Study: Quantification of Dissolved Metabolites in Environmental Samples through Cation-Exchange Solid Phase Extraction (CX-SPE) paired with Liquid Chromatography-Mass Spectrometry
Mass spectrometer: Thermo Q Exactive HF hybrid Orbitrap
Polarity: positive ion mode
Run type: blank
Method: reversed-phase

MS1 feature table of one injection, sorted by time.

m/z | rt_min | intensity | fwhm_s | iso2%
327.159 | 9.67 | 1.4e5 | 3 | -
329.215 | 9.67 | 7.8e4 | 12 | -
295.227 | 9.67 | 6.0e4 | 11 | -
317.212 | 9.68 | 2.8e5 | 4 | -
111.522 | 9.68 | 5.2e4 | 14 | -
468.166 | 9.69 | 6.8e4 | 4 | -
359.128 | 9.69 | 7.4e4 | 3 | -
488.207 | 9.69 | 6.5e4 | 4 | -
183.989 | 9.69 | 5.1e4 | 21 | -
404.265 | 9.70 | 8.3e4 | 5 | -
256.227 | 9.71 | 1.3e5 | 6 | -
334.296 | 9.71 | 5.9e4 | 2 | -
396.332 | 9.71 | 4.8e4 | 5 | -
355.238 | 9.72 | 2.4e5 | 3 | -
299.258 | 9.72 | 1.5e5 | 3 | -
219.138 | 9.72 | 1.1e5 | 3 | -
291.253 | 9.72 | 1.8e5 | 3 | -
281.248 | 9.72 | 1.2e5 | 3 | -
315.123 | 9.73 | 1.8e5 | 4 | -
336.311 | 9.73 | 8.8e4 | 3 | -
151.097 | 9.73 | 5.3e4 | 5 | -
280.210 | 9.73 | 5.2e4 | 4 | -
308.280 | 9.73 | 3.6e5 | 3 | -
360.181 | 9.73 | 3.3e5 | 4 | -
332.150 | 9.73 | 2.5e5 | 4 | -
465.201 | 9.74 | 2.5e5 | 5 | -
313.235 | 9.74 | 1.4e5 | 4 | -
424.174 | 9.74 | 9.6e4 | 5 | -
439.201 | 9.74 | 8.8e4 | 6 | -
165.070 | 9.74 | 6.7e4 | 50 | -
218.065 | 9.74 | 5.3e4 | 2 | -
279.207 | 9.74 | 2.9e5 | 4 | -
111.021 | 9.75 | 3.8e5 | 5 | -
474.211 | 9.75 | 2.9e5 | 5 | -
410.160 | 9.75 | 9.8e4 | 4 | -
488.099 | 9.75 | 7.6e4 | 5 | -
347.128 | 9.75 | 7.2e4 | 6 | -
371.327 | 9.75 | 5.8e4 | 4 | -
303.232 | 9.75 | 5.4e4 | 4 | -
267.091 | 9.75 | 9.4e4 | 3 | -
